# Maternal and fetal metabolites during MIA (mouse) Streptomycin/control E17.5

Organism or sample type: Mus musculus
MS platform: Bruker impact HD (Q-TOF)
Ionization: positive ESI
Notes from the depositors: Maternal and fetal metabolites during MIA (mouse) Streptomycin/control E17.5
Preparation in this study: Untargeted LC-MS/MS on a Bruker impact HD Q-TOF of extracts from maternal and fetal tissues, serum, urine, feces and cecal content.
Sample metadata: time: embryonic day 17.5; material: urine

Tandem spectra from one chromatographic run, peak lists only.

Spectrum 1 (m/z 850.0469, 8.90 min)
mz,intensity
175.990,15
179.977,7
242.930,7
248.914,13
359.944,9
483.820,8
633.028,7
655.972,11
675.966,11
735.174,9
741.243,10
807.998,100
809.001,25
850.044,48

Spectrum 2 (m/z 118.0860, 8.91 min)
mz,intensity
104.936,5
118.087,100

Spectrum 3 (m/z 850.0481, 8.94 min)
mz,intensity
183.953,9
245.935,15
291.018,8
299.922,8
598.859,8
615.593,11
655.978,10
675.987,15
807.858,9
808.003,100
809.006,31
810.011,10
843.712,8
850.046,48

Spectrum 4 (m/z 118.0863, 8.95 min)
mz,intensity
76.935,6
90.897,4
108.016,7
112.023,7
112.951,4
112.980,6
114.957,4
118.085,100

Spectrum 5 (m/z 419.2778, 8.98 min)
mz,intensity
83.022,6
111.044,8
157.101,6
181.948,7
194.962,8
220.943,6
222.845,7
286.278,6
296.994,6
305.126,5
362.806,6
390.884,5
417.379,11
419.279,100

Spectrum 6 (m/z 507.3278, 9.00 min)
mz,intensity
99.079,2
192.944,3
215.086,3
248.897,4
250.865,2
332.799,2
338.795,3
344.818,2
378.909,2
409.117,2
421.217,2
465.878,2
491.847,3
507.327,100

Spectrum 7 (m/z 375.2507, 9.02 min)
mz,intensity
194.092,3
195.104,5
232.901,3
241.094,5
250.942,5
284.952,5
312.824,5
315.204,4
329.916,5
341.267,5
343.892,6
349.814,5
352.867,5
375.251,100

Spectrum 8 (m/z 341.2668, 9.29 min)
mz,intensity
76.997,8
83.086,12
132.974,11
154.944,9
162.918,14
169.099,6
283.218,6
295.914,9
341.268,100

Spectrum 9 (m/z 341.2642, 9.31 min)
mz,intensity
119.009,11
125.058,12
163.005,16
198.983,9
252.874,10
266.212,10
283.275,19
300.226,11
325.344,16
334.744,18
339.101,9
339.242,11
339.343,10
341.266,100

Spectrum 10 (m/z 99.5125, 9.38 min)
mz,intensity
79.998,15
87.003,71
88.012,21
96.010,18
97.009,100
98.007,16

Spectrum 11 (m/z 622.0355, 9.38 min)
mz,intensity
80.947,12
289.942,14
324.839,17
383.324,18
398.945,12
477.980,14
522.911,13
542.018,14
556.765,15
581.801,11
586.529,15
619.379,26
619.441,100
620.430,19

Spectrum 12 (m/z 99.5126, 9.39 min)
mz,intensity
74.938,11
78.995,14
83.075,14
87.006,37
87.077,16
96.009,47
97.011,100
97.998,12

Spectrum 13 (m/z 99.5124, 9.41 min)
mz,intensity
74.938,23
87.005,24
88.004,100
97.010,78
97.028,66

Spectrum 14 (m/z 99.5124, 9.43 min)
mz,intensity
79.001,19
84.945,8
88.003,24
97.009,100

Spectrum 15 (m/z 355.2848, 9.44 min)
mz,intensity
83.020,10
95.018,11
111.122,11
121.046,14
121.069,12
249.253,13
312.860,15
313.285,13
331.249,11
331.305,46
332.301,18
353.189,12
353.275,18
355.280,100

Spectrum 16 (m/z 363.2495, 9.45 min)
mz,intensity
97.100,9
141.984,9
210.936,10
212.957,11
223.037,14
230.911,13
250.897,10
273.031,9
314.219,10
320.922,12
338.899,11
352.899,11
356.941,10
363.253,100

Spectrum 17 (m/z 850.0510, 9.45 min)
mz,intensity
205.092,7
210.946,8
245.929,7
408.984,10
421.759,8
448.970,8
543.965,11
556.381,7
563.970,14
675.976,23
808.002,100
808.989,16
841.273,8
850.050,60

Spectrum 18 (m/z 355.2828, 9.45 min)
mz,intensity
170.864,8
172.941,8
185.008,8
232.754,10
295.238,7
313.279,6
313.711,16
315.298,9
325.961,6
331.295,14
332.301,16
349.310,7
352.843,6
355.278,100

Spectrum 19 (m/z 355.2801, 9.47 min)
mz,intensity
75.024,7
95.011,7
137.127,5
147.084,5
149.096,5
167.113,7
188.910,7
198.899,6
264.978,6
295.181,7
312.958,5
331.303,9
338.380,5
355.285,100

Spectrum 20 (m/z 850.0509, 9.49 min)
mz,intensity
183.093,10
192.933,13
246.921,11
476.721,10
543.920,11
543.966,13
655.903,10
675.979,27
698.710,12
721.256,11
808.003,100
809.003,22
810.014,11
850.053,22

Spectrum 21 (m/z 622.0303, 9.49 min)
mz,intensity
228.911,11
248.980,10
288.844,8
293.011,12
314.898,8
315.222,8
338.104,9
512.855,9
573.354,10
608.669,10
619.441,21
620.372,12
620.428,10
622.030,100

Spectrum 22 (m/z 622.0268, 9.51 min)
mz,intensity
167.999,6
191.954,7
205.116,7
223.820,7
269.949,8
411.979,7
489.303,8
534.455,6
550.666,7
589.492,7
619.363,7
619.446,22
620.445,10
622.032,100

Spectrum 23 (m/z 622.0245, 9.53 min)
mz,intensity
175.037,6
228.974,6
243.935,6
271.929,6
310.866,7
366.814,6
477.990,7
512.803,10
540.004,7
619.320,8
619.438,76
620.365,8
620.438,54
622.029,100

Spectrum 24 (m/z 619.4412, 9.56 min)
mz,intensity
137.001,3
162.898,3
234.929,3
288.921,4
289.890,4
291.938,3
357.116,4
472.733,3
485.245,4
518.305,4
548.787,3
549.145,4
573.064,4
619.440,100

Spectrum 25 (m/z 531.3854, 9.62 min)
mz,intensity
213.112,3
320.882,4
360.962,6
363.930,3
368.784,3
413.918,6
420.988,4
444.845,3
446.785,3
453.931,3
501.775,4
520.021,6
529.454,4
531.385,100

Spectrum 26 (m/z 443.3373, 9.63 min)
mz,intensity
83.020,2
98.912,2
107.027,2
107.971,3
158.963,2
260.874,2
267.798,2
302.821,3
343.805,3
347.767,2
364.784,3
375.462,2
376.901,2
443.334,100

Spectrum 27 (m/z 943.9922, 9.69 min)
mz,intensity
132.988,8
140.067,10
144.057,8
356.245,10
368.416,9
454.327,8
499.682,9
614.680,7
653.547,13
842.459,10
856.957,12
860.340,8
942.016,8
943.990,100

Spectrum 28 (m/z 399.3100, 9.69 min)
mz,intensity
123.084,8
133.973,9
212.980,10
216.911,7
225.058,11
283.255,9
311.284,10
334.946,8
353.826,9
355.889,8
372.418,9
374.977,8
377.776,11
399.309,100

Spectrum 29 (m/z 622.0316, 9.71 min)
mz,intensity
274.929,12
319.228,10
336.199,10
357.071,12
371.997,11
391.971,15
474.784,14
489.328,11
495.990,11
559.637,11
583.673,14
619.381,11
620.376,14
622.029,100

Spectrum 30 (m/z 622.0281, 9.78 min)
mz,intensity
203.971,7
328.922,6
329.894,6
350.913,6
352.026,6
356.812,6
361.293,7
373.947,6
424.689,6
476.007,14
478.791,6
583.763,6
619.365,13
622.025,100

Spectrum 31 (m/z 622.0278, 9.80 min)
mz,intensity
84.016,13
183.953,12
287.919,17
292.940,12
309.947,11
475.988,16
493.998,14
527.705,16
536.230,12
540.003,19
566.525,15
619.366,49
619.448,12
622.030,100

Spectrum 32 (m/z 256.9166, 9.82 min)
mz,intensity
74.937,82
86.106,79
119.072,73
135.962,64
154.930,76
183.081,79
198.098,85
210.925,85
216.964,79
241.273,73
251.921,100
252.876,64
252.914,64
256.916,97

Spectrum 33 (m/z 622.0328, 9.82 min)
mz,intensity
189.793,82
245.928,40
309.951,42
317.898,55
330.976,39
356.923,52
393.964,45
424.907,53
477.987,66
564.746,37
605.074,42
619.369,82
619.433,71
620.358,100

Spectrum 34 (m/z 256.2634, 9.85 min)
mz,intensity
85.103,4
98.988,2
108.092,3
189.969,3
198.912,3
216.959,2
233.156,2
233.899,10
245.291,3
249.917,2
251.908,4
251.947,4
253.906,2
256.264,100

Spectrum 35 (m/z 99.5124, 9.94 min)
mz,intensity
88.005,40
89.002,14
95.945,10
96.004,15
96.987,14
97.010,100
97.136,6
98.010,23

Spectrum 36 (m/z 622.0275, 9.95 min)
mz,intensity
129.089,8
167.959,9
174.938,8
228.971,8
256.949,9
258.904,8
263.937,8
268.983,10
337.101,9
477.979,12
526.755,9
553.198,9
619.395,18
622.027,100

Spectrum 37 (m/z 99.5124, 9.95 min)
mz,intensity
87.006,9
87.084,8
88.005,21
89.000,16
94.994,7
96.011,10
96.885,6
97.009,100
98.008,15

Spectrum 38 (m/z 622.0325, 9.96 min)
mz,intensity
125.992,8
265.947,9
324.052,8
332.027,8
426.726,8
426.890,8
477.984,15
531.705,7
535.149,8
547.689,8
554.380,7
590.366,10
619.362,10
622.030,100

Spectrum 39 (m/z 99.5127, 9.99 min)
mz,intensity
74.936,11
87.002,13
88.004,81
96.010,61
97.008,100
97.029,14
98.008,29

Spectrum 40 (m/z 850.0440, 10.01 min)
mz,intensity
256.971,8
452.961,8
491.967,12
521.435,9
523.946,12
543.955,14
635.958,13
655.970,12
675.969,9
695.969,10
807.937,12
808.003,100
809.000,13
850.052,38

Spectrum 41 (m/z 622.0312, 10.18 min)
mz,intensity
83.024,14
242.877,13
267.942,13
309.946,16
317.939,14
371.958,13
391.994,15
426.738,13
435.978,13
505.836,18
522.666,14
540.012,14
619.280,14
622.033,100

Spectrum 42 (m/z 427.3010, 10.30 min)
mz,intensity
107.965,4
167.040,4
177.020,4
223.232,4
241.943,4
269.914,4
286.085,5
327.803,4
362.898,6
363.882,4
365.710,5
390.832,4
425.230,9
427.302,100

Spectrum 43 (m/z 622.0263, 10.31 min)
mz,intensity
139.043,7
269.940,10
289.943,14
309.949,7
331.945,6
366.964,6
372.205,7
393.973,9
510.991,6
554.577,7
594.427,7
619.381,9
619.905,6
622.029,100

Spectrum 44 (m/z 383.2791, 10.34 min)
mz,intensity
112.123,7
162.907,9
212.200,6
232.872,8
266.872,6
296.200,7
320.832,6
323.217,8
334.823,7
334.878,21
351.850,5
365.218,6
379.838,6
383.276,100

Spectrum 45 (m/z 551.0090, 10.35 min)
mz,intensity
119.081,100
133.065,44
133.973,51
164.908,39
195.007,39
216.951,34
526.987,64
528.238,38
528.498,61
528.962,36
536.951,55
536.996,86
537.503,90
539.507,42

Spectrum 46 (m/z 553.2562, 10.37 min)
mz,intensity
133.975,4
184.953,5
205.108,5
472.954,6
482.510,5
527.020,5
527.994,12
528.993,9
536.121,5
537.000,6
538.005,9
539.529,5
551.089,5
553.255,100

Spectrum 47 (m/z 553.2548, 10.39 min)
mz,intensity
95.011,4
115.959,6
239.027,5
259.000,3
269.247,4
287.015,3
287.184,4
413.069,4
419.184,4
527.994,5
536.994,15
537.986,5
540.004,3
553.255,100

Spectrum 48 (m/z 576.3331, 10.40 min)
mz,intensity
119.087,100
133.063,14
237.163,10
263.123,15
263.193,13
264.121,11
357.388,10
388.735,9
397.213,24
482.489,8
513.691,8
531.267,26
532.281,14
576.334,13

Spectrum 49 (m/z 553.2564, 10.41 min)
mz,intensity
115.964,11
329.872,5
377.225,5
440.784,6
508.947,4
527.990,7
529.038,6
536.951,6
537.005,16
537.997,8
539.993,8
542.022,6
549.283,5
553.257,100

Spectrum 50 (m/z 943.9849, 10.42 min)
mz,intensity
159.128,12
203.131,31
218.876,14
410.461,10
469.026,15
510.616,11
672.206,12
683.558,12
694.934,11
805.041,12
906.399,12
936.508,11
940.596,12
943.991,100

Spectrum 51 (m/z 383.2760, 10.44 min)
mz,intensity
148.932,10
158.970,10
180.012,8
253.908,11
268.256,8
285.899,7
320.794,9
342.357,9
358.877,9
360.243,11
360.827,10
368.283,15
381.258,9
383.280,100

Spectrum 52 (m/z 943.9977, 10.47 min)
mz,intensity
87.046,12
203.136,9
292.889,11
449.954,13
476.773,14
493.522,9
523.652,13
544.569,10
554.804,11
555.613,10
745.517,12
792.579,10
859.387,10
943.990,100

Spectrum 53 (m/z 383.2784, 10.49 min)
mz,intensity
82.073,11
115.056,9
141.983,14
147.079,10
174.907,12
175.135,10
232.106,12
273.129,11
284.769,17
302.817,12
335.296,9
353.976,11
379.844,9
383.278,100

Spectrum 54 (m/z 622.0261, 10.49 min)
mz,intensity
102.896,16
158.991,9
215.128,9
302.216,11
331.952,14
385.278,12
391.980,12
428.717,9
462.677,10
464.553,13
540.020,15
579.002,10
619.363,15
622.024,100

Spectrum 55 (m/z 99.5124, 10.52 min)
mz,intensity
87.006,11
88.003,37
96.009,11
97.010,100
98.006,9

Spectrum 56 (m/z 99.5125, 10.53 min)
mz,intensity
88.004,45
89.001,22
92.953,24
96.007,18
97.012,100

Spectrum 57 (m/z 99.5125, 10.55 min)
mz,intensity
84.004,7
88.004,27
92.949,14
94.944,11
97.009,100
97.108,9
98.009,6

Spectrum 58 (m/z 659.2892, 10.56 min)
mz,intensity
158.961,7
322.141,9
366.806,6
373.237,6
411.736,7
447.833,12
489.098,7
489.718,7
517.070,8
519.253,9
618.087,10
644.063,7
657.364,8
659.287,100

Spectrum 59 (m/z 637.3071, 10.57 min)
mz,intensity
147.116,5
151.016,6
158.961,7
239.054,5
337.026,23
355.036,4
393.076,17
394.094,7
449.146,5
525.174,12
581.179,5
581.242,30
582.253,10
637.305,100

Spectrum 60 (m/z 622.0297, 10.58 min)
mz,intensity
135.997,16
182.971,42
184.080,12
186.956,13
290.855,13
292.098,14
332.773,16
358.882,13
413.991,15
480.820,14
540.004,13
554.702,18
558.694,15
622.033,100
